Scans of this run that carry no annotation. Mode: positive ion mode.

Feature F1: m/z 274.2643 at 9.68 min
mass      Height
===================
102.0732  7
204.9696  8
216.0893  5
230.2374  6
233.0967  5
249.9743  6
256.2469  19
274.2660  100

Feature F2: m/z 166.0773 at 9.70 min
mass      Height
===================
83.0472   4
98.0855   2
103.0368  5
120.0711  100
121.0733  17
124.0773  11
125.0725  4
131.0368  5
148.1042  3
166.0797  44

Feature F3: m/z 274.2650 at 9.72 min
mass      Height
===================
88.0630   9
107.9570  10
198.0050  9
208.9082  6
251.9313  6
256.2585  8
257.2589  8
274.2625  100

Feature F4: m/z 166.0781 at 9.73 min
mass      Height
===================
83.0543   6
84.0330   6
93.0603   5
103.0421  4
118.9393  4
120.0713  100
124.0747  11
126.0954  6
138.0415  5
149.0481  3

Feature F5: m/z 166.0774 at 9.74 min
mass      Height
===================
103.0460  8
107.0355  7
120.0714  100
121.0666  6
124.0789  11
125.0633  3
125.0737  3
132.0417  4
149.0899  3
166.0803  15

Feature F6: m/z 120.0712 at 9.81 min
mass      Height
===================
79.0459   10
97.0028   10
103.0362  9
105.0590  38
120.0709  100

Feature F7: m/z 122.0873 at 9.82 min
mass      Height
===================
79.0443   5
103.0429  6
105.0604  100
106.0632  4
122.0870  28

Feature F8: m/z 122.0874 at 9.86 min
mass      Height
===================
79.0446   3
105.0604  100
106.0634  4
122.0873  33

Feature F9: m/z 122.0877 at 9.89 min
mass      Height
===================
105.0604  100
106.0645  3
122.0879  29

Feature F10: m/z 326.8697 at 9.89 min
mass      Height
===================
90.9658   100
107.0723  8
158.9521  16
163.0040  8
174.0025  9
186.2172  8
228.8913  9
261.8884  12
263.8830  8
279.8958  14

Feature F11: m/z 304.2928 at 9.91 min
mass      Height
===================
91.0451   13
113.0514  9
200.9428  7
212.2303  39
214.2372  9
261.0450  9
262.9999  11
302.1984  8
302.2979  25
304.2934  100

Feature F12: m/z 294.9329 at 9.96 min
mass      Height
===================
85.0938   8
90.9652   100
158.9558  35
179.0003  8
186.1081  8
210.0533  8
226.9431  14
233.1319  7
254.2161  9
254.2627  7

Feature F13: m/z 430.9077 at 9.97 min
mass      Height
===================
80.9382   17
90.9663   62
158.9563  45
162.9913  8
184.8835  18
216.9177  8
226.9139  11
226.9449  100
384.0093  7
429.3057  8

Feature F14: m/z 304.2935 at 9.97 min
mass      Height
===================
86.0481   7
88.0607   5
91.0464   30
170.1805  5
212.2335  33
220.9807  9
302.3027  26
304.2946  100

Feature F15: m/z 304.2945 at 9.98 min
mass      Height
===================
91.0433   25
137.0594  4
144.1331  3
178.0016  3
212.2396  9
256.2608  5
266.1299  5
286.1609  5
302.2902  6
304.2941  100

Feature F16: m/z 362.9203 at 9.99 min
mass      Height
===================
90.9673   100
158.9540  51
162.9845  9
194.0860  7
211.1404  5
226.9450  22
259.1657  6
317.1752  5
320.0770  7
361.3131  5

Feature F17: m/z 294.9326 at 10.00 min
mass      Height
===================
90.9679   100
97.0930   8
158.9602  51
186.2347  12
198.0492  12
213.1067  8
226.9440  25
233.1269  7
235.2340  10
265.0641  7

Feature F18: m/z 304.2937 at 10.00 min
mass      Height
===================
91.0459   23
138.9724  4
170.9569  3
212.2338  8
213.2397  4
260.2324  3
285.2710  3
302.2722  3
302.3041  2
304.2945  100

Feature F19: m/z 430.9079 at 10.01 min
mass      Height
===================
90.9674   43
128.9482  2
158.9565  33
159.9584  5
164.9842  2
226.9451  100
228.9487  2
252.8668  2
294.9342  2
429.2558  3

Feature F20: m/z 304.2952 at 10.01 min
mass      Height
===================
91.0446   37
92.0497   3
212.2309  17
213.2372  5
229.1346  2
236.9915  2
245.0998  3
284.2884  2
302.2996  8
304.2948  100

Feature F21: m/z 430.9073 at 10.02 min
mass      Height
===================
90.9521   4
90.9697   19
158.9559  35
184.8875  5
226.9449  100
293.8828  4
294.9339  4
298.9664  3
366.0509  3
429.1997  6

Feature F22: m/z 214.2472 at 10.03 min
mass      Height
===================
86.0867   10
173.1219  6
181.0700  8
214.2477  100

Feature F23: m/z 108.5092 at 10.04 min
mass      Height
===================
77.9893   9
85.9939   8
86.9950   100
87.9946   13
96.0004   93
97.0023   7
100.9312  3
103.1381  4
105.0046  11
106.0071  9

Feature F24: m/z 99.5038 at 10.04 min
mass      Height
===================
74.9322   8
79.9850   3
86.9951   31
87.9943   50
88.9434   2
88.9958   3
90.9504   2
96.0005   21
97.0004   100
97.9981   19

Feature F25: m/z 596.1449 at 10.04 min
mass      Height
===================
85.0195   49
97.0188   32
127.0301  61
145.0443  100
163.0533  43
236.9820  24
278.9910  26
353.0660  25
541.0792  23
543.0706  44

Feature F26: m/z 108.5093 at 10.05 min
mass      Height
===================
77.9888   10
85.9965   6
86.9950   100
87.9972   3
95.0030   10
96.0004   70
97.0008   12
98.0033   2
105.0066  10
106.0071  9

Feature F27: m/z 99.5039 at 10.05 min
mass      Height
===================
74.9272   7
77.9883   7
78.9886   6
86.9949   40
87.9960   46
88.9922   7
92.9430   4
95.9995   31
97.0009   100
97.9977   21

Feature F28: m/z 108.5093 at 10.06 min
mass      Height
===================
77.9896   5
85.9974   7
86.9953   100
87.9961   4
95.0029   8
96.0004   93
97.0008   5
98.0048   3
99.9399   4
105.0063  11

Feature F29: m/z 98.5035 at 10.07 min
mass      Height
===================
77.9894   4
84.9368   2
86.9944   100
87.9936   21
89.9298   2
90.9379   4
96.0011   82
97.0012   48

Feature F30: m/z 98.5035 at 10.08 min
mass      Height
===================
77.9883   9
78.9913   2
82.9855   2
85.9972   5
86.9954   98
87.9954   9
90.9399   7
95.0021   7
96.0006   100
97.0014   28

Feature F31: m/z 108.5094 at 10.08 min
mass      Height
===================
77.9898   10
85.9968   10
86.9949   100
95.0030   7
96.0005   91
98.0040   3
99.9408   4
105.0063  9
106.0080  3

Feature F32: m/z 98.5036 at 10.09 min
mass      Height
===================
77.9892   4
85.9972   3
86.9953   100
87.9960   4
90.9381   7
95.0035   4
96.0008   85
97.0011   10

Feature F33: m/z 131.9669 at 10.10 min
mass      Height
===================
74.9188   13
90.9367   14
100.9372  30
107.0069  14
109.0111  17
113.9547  100
114.9489  15
121.9579  18
126.9590  16
131.9659  99

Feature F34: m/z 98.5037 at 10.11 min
mass      Height
===================
77.9904   11
82.9883   2
85.9979   7
86.9956   100
87.9945   3
90.9387   8
95.0027   4
96.0007   85
96.9997   8

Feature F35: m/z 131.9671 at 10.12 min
mass      Height
===================
89.9335   8
90.8963   10
90.9394   21
97.0004   9
102.0838  8
102.9306  8
108.9501  30
113.9556  100
121.9590  16
131.9656  71

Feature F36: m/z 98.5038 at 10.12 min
mass      Height
===================
77.9892   7
85.9981   4
86.9953   100
87.9953   2
90.9374   5
95.0035   3
96.0011   91
97.0021   4

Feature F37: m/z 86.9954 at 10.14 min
mass      Height
===================
85.9974   100
86.0515   12
86.0872   11
86.9976   38

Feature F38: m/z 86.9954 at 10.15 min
mass      Height
===================
76.9890   47
84.0040   32
86.9951   100

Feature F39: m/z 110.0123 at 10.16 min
mass      Height
===================
77.9895   9
85.9980   7
86.9955   100
95.0027   3
96.0007   77
97.0013   3
99.0048   8
99.9411   5
105.0063  8
106.0065  2

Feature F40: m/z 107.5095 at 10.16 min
mass      Height
===================
77.9898   16
82.9864   10
85.9977   100
86.9944   19
93.0130   14
95.0028   85
96.0005   25
98.0121   10
99.0043   11
106.0064  11

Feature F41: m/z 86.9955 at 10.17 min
mass      Height
===================
76.9908   34
86.9930   100

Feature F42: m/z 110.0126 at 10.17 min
mass      Height
===================
77.9893   9
85.9978   7
86.9955   100
87.9960   2
95.0023   3
96.0009   72
97.0004   4
99.0052   4
99.9401   4
105.0068  7

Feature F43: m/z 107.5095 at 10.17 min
mass      Height
===================
85.9982   100
86.0504   5
86.9953   9
88.9211   5
90.9407   8
94.9748   7
95.0040   44
99.0069   5
104.0086  4
105.0035  5

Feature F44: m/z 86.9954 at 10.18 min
mass      Height
===================
85.9977   100
86.1801   4
86.3267   5
86.9969   24

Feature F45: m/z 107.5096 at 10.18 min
mass      Height
===================
76.9903   7
84.0088   8
85.9979   100
86.9966   17
88.9239   16
89.9315   7
93.0112   14
95.0030   35
95.9987   19
104.0075  20

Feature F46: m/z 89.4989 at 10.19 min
mass      Height
===================
77.9895   6
85.9976   10
86.9955   100

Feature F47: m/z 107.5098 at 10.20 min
mass      Height
===================
74.9993   11
76.9970   10
85.9978   89
86.9940   31
88.9235   27
90.9399   15
93.0134   12
95.0037   100
96.0000   35
104.0083  12

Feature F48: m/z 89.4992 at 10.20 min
mass      Height
===================
77.9902   12
85.9978   5
86.9957   100

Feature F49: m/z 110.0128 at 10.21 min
mass      Height
===================
77.9901   11
85.9985   4
86.9956   100
96.0011   86
97.0019   3
99.0050   10
99.9398   2
105.0060  9
106.0060  3
110.0141  2

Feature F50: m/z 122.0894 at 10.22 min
mass      Height
===================
79.0447   10
90.9386   20
97.0225   17
99.9385   49
105.0624  100
106.0659  5
113.9563  39
115.9388  8
117.9524  20
122.0868  10

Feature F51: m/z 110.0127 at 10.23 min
mass      Height
===================
77.9892   8
85.9982   8
86.9956   100
95.0034   5
96.0014   84
97.0026   4
99.0049   7
99.9394   2
105.0064  8
110.0135  2

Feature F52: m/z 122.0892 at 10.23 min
mass      Height
===================
79.0469   6
90.9380   11
99.9396   11
100.9354  6
105.0624  100
107.9409  10
113.9572  38
115.9361  7
117.9499  9
122.0889  43

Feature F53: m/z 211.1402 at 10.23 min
mass      Height
===================
84.9532   10
86.0841   9
98.0498   8
122.0904  7
153.0630  8
155.1504  8
166.9775  11
168.9425  12
183.1492  21
211.1394  100

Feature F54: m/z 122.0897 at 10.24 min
mass      Height
===================
79.0088   7
79.0400   5
90.9380   7
99.9409   9
103.0454  3
105.0619  100
106.0658  9
113.9551  6
117.9488  6
122.0898  27

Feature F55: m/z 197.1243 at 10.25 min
mass      Height
===================
93.0369   10
98.0510   28
113.9384  10
118.9408  22
119.9407  12
124.1128  14
125.9567  16
141.1308  10
191.9831  10
197.1243  100

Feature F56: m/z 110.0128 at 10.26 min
mass      Height
===================
77.9902   9
85.9994   4
86.9957   100
95.0033   3
96.0015   60
97.0017   5
99.0045   5
99.9404   5
105.0071  7
106.0076  2

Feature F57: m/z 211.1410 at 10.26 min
mass      Height
===================
86.0889   28
108.9113  6
114.0896  10
138.1185  6
141.9579  6
147.9467  10
149.9350  18
151.0360  6
168.1376  6
211.1391  100

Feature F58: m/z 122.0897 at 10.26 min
mass      Height
===================
76.9681   4
79.0082   4
88.9401   3
93.0470   3
99.9427   7
105.0391  3
105.0620  100
108.9507  3
113.9567  13
122.0888  23

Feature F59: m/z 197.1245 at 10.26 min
mass      Height
===================
83.9232   8
119.9441  10
125.9591  12
141.1356  7
154.0701  8
154.9810  12
157.9945  17
174.1113  7
179.9786  12
197.1231  100

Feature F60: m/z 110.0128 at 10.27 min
mass      Height
===================
77.9904   5
85.9986   4
86.9958   100
87.9958   4
95.0050   4
96.0012   57
97.0012   4
99.0056   7
99.9390   3
105.0069  3

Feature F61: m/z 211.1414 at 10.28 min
mass      Height
===================
84.9492   15
86.0882   23
98.0529   7
114.0813  7
149.9367  8
154.0686  9
155.1463  7
167.1631  6
183.1454  14
211.1402  100

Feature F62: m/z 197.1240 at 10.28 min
mass      Height
===================
98.0486   12
118.9387  6
124.1084  10
140.9443  15
154.0695  10
154.1152  6
169.1301  8
182.9683  6
184.9519  6
197.1255  100

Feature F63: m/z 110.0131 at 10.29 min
mass      Height
===================
77.9912   15
82.9858   3
86.9963   100
87.9986   4
95.0048   3
96.0015   71
97.0016   8
99.0062   11
105.0077  9
106.0071  3

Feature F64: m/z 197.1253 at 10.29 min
mass      Height
===================
83.9192   10
98.0514   10
113.9750  11
114.9331  8
124.1055  13
128.9438  8
140.9483  17
148.0145  9
177.9510  9
197.1237  100

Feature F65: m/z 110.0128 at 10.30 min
mass      Height
===================
77.9901   15
86.9957   100
95.0020   2
96.0016   74
97.0004   2
98.0073   3
99.0047   10
99.9409   3
105.0081  9
106.0081  2

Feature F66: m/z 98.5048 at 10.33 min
mass      Height
===================
85.9971   5
86.9967   100
90.9353   4
96.0020   58

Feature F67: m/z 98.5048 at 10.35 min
mass      Height
===================
85.0037   8
85.9945   7
86.9965   74
90.9406   9
95.0057   9
96.0032   100
96.0753   10
97.0011   16

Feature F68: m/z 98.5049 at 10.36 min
mass      Height
===================
77.9927   8
86.9961   88
88.1255   8
88.9506   8
90.9392   5
96.0020   100

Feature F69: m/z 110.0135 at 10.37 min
mass      Height
===================
77.9904   4
85.9997   4
86.9959   100
87.9978   3
95.0049   6
96.0014   89
97.0030   7
98.0007   3
99.0081   6
105.0071  9

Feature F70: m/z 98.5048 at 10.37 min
mass      Height
===================
86.9957   100
87.9977   7
88.9444   6
89.9983   8
90.9445   16
95.0023   11
96.0005   78

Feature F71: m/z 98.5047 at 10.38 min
mass      Height
===================
77.9874   6
86.9962   100
87.0282   10
87.0806   9
90.9377   15
96.0012   75

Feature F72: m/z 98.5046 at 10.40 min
mass      Height
===================
85.9958   9
86.9961   100
90.9378   4
91.9411   7
95.0048   5
96.0023   81
96.1257   7
97.0020   8

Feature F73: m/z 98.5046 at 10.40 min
mass      Height
===================
77.9925   20
86.9951   100
87.0543   9
96.0018   79

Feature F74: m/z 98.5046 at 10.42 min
mass      Height
===================
86.9975   100
90.9416   7
95.0020   17
96.0019   81
97.0043   16

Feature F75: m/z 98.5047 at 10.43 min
mass      Height
===================
86.9963   72
87.0574   18
87.0925   4
90.9395   20
96.0009   100

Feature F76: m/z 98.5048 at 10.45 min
mass      Height
===================
77.9904   12
79.0111   12
86.8790   5
86.9669   5
86.9955   100
87.1224   5
89.9330   12
90.9398   14
96.0023   70

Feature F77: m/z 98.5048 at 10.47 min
mass      Height
===================
77.9906   14
86.9593   7
86.9964   74
88.9396   4
90.9370   3
95.0251   6
96.0013   100
96.1041   4

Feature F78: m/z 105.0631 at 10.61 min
mass      Height
===================
77.0315   5
79.0459   20
90.9747   7
103.0097  5
103.0469  14
105.0634  100

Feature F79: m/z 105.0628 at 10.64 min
mass      Height
===================
79.0430   12
90.0063   10
103.0479  10
105.0618  100

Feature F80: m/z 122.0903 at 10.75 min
mass      Height
===================
79.0456   5
90.9436   4
99.0155   3
105.0633  100
106.0669  12
106.9194  2
122.0896  22

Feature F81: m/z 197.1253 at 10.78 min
mass      Height
===================
100.0684  5
112.1040  5
124.1081  12
128.9403  5
135.9515  5
154.0690  17
169.1259  8
172.9728  5
192.0138  4
197.1248  100

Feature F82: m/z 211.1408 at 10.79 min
mass      Height
===================
82.0555   3
86.0901   10
98.0393   3
114.0851  6
124.1066  4
136.0939  3
138.1194  6
154.0654  6
183.1371  7
211.1410  100

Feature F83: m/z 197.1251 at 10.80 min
mass      Height
===================
97.0935   6
100.0682  6
106.9392  8
124.1021  11
140.9403  7
151.0697  6
154.0665  6
155.9579  8
169.1288  13
197.1235  100

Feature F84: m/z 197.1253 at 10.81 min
mass      Height
===================
100.0642  6
124.1086  7
133.9449  6
134.9853  8
140.9472  11
152.9450  8
154.0713  6
173.9785  7
187.0243  6
197.1245  100

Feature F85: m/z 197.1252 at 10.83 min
mass      Height
===================
98.0518   17
99.0528   6
124.1090  25
126.0694  8
137.0376  7
154.0675  13
155.9865  7
165.0587  7
169.1031  7
197.1251  100

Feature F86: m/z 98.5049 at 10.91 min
mass      Height
===================
85.9989   13
86.9950   100
96.0014   51

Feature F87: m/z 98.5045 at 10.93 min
mass      Height
===================
86.9075   14
86.9960   100
87.1062   8
88.0150   11
90.9365   5
96.0015   71
97.0021   11

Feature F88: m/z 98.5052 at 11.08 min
mass      Height
===================
79.0095   8
85.9971   7
86.0981   12
86.9948   54
88.9425   9
90.9424   7
93.0478   10
95.1110   9
96.0023   100
97.0049   11

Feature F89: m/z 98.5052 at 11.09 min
mass      Height
===================
86.9952   8
88.0186   16
95.0032   15
96.0019   100

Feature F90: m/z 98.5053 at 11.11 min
mass      Height
===================
82.9859   5
86.9956   100
88.9481   8
90.9410   8
96.0020   53

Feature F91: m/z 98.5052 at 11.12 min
mass      Height
===================
77.9893   25
84.9962   9
86.9960   100
87.9983   9
95.0035   8
96.0059   17

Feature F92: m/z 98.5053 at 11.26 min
mass      Height
===================
82.9860   5
85.9980   7
86.9960   50
87.9994   6
96.0017   100

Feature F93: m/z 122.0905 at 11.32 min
mass      Height
===================
77.0304   3
79.0468   13
103.0482  2
105.0627  100
106.0747  2
122.0920  28

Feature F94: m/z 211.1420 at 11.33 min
mass      Height
===================
84.9536   5
86.0888   12
98.0533   6
155.1531  4
168.1534  3
170.1078  3
183.1437  15
194.1858  3
196.0632  3
211.1425  100

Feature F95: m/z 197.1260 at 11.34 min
mass      Height
===================
98.0518   12
100.0697  12
125.1292  6
125.9866  6
141.1324  8
154.0723  10
169.1331  7
173.9681  6
182.1171  8
197.1262  100

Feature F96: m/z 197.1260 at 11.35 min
mass      Height
===================
92.9437   5
98.0522   13
120.0456  6
141.1416  5
153.0610  5
154.0701  7
164.9953  5
169.1300  8
170.1227  4
197.1253  100

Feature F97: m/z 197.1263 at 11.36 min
mass      Height
===================
99.0568   9
111.0378  9
124.1097  20
141.1341  8
144.9601  9
154.0704  22
169.1295  11
176.9917  9
192.9890  10
197.1254  100

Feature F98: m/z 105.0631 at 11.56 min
mass      Height
===================
79.0487   12
105.0622  100

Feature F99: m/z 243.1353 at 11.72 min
mass      Height
===================
115.0512  58
120.0717  51
154.0627  45
181.0886  58
200.9941  100
226.2166  79

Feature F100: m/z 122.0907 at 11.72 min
mass      Height
===================
79.0454   11
105.0349  11
105.0624  100
106.0658  9
109.9361  5
122.0925  24

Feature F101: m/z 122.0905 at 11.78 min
mass      Height
===================
79.0454   10
105.0222  3
105.0631  100
106.0680  15
122.0919  14

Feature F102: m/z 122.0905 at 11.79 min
mass      Height
===================
79.0440   4
105.0629  100
106.0669  12
122.0919  21

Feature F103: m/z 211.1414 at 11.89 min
mass      Height
===================
86.0543   8
86.0891   19
107.0822  7
114.0830  7
123.1147  8
138.1253  7
154.0683  6
154.0881  7
183.1468  6
211.1393  100

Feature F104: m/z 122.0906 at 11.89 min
mass      Height
===================
79.0458   4
80.9389   7
96.9870   3
103.0431  6
105.0626  100
106.0552  3
122.0925  21

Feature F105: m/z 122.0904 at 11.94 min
mass      Height
===================
79.0482   9
80.9330   5
95.0423   4
105.0628  100
106.0660  11
122.0917  39

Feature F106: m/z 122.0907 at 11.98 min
mass      Height
===================
103.0482  8
105.0628  100
106.0670  11
106.9944  4
122.0884  18

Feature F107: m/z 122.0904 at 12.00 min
mass      Height
===================
79.0459   20
94.0578   7
105.0629  100
106.0654  21
107.0518  6
122.0902  31

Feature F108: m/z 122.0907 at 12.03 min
mass      Height
===================
105.0367  14
105.0624  100
105.2850  3
122.0898  13

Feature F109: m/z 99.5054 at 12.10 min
mass      Height
===================
83.9881   12
86.9967   13
92.9420   8
97.0036   100
98.0010   16

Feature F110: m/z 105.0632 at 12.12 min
mass      Height
===================
103.0461  13
105.0627  100

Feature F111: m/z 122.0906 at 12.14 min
mass      Height
===================
78.0352   6
79.0457   5
94.8932   3
97.9939   5
105.0367  4
105.0634  100
106.0739  3
117.9525  4
122.0905  12

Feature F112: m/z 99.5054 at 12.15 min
mass      Height
===================
78.9922   6
86.9977   34
87.9976   38
92.9297   7
92.9965   10
96.0024   34
97.0023   100
97.9145   5
98.0004   22

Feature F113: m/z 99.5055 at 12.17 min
mass      Height
===================
77.9914   9
78.9907   8
82.9872   14
86.9970   76
87.9966   74
90.9403   6
92.9928   10
96.0030   100
97.0036   97
98.0009   36

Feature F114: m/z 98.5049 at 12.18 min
mass      Height
===================
86.9968   100
87.9985   23
89.9984   4
90.9403   4
95.0111   6
96.0022   98
97.0037   35

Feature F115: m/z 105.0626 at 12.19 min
mass      Height
===================
79.0200   12
84.9955   14
105.0616  100

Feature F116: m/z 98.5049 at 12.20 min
mass      Height
===================
78.9903   7
86.9966   100
87.9965   28
88.9439   8
88.9953   6
96.0024   72
97.0024   41

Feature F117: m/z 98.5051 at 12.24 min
mass      Height
===================
79.0104   3
85.9977   5
86.9961   85
87.9983   8
90.9395   8
95.0051   10
96.0034   100
97.0020   25

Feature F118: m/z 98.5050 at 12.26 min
mass      Height
===================
77.9892   20
85.9993   10
86.9959   93
90.0051   3
90.9428   6
95.0033   10
96.0018   100
97.0039   3

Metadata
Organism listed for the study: Homo sapiens
Instrument: maXis
Preparation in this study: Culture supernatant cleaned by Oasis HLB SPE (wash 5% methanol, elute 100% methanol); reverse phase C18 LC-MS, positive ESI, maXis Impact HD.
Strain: Citrobacter sp. 30 2
Extract: SPE, 100% methanol elution
Method: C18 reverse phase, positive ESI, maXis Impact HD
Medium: tryptic soy broth
Material: culture supernatant
Setting: aerobic
Project: HMP cultures full set
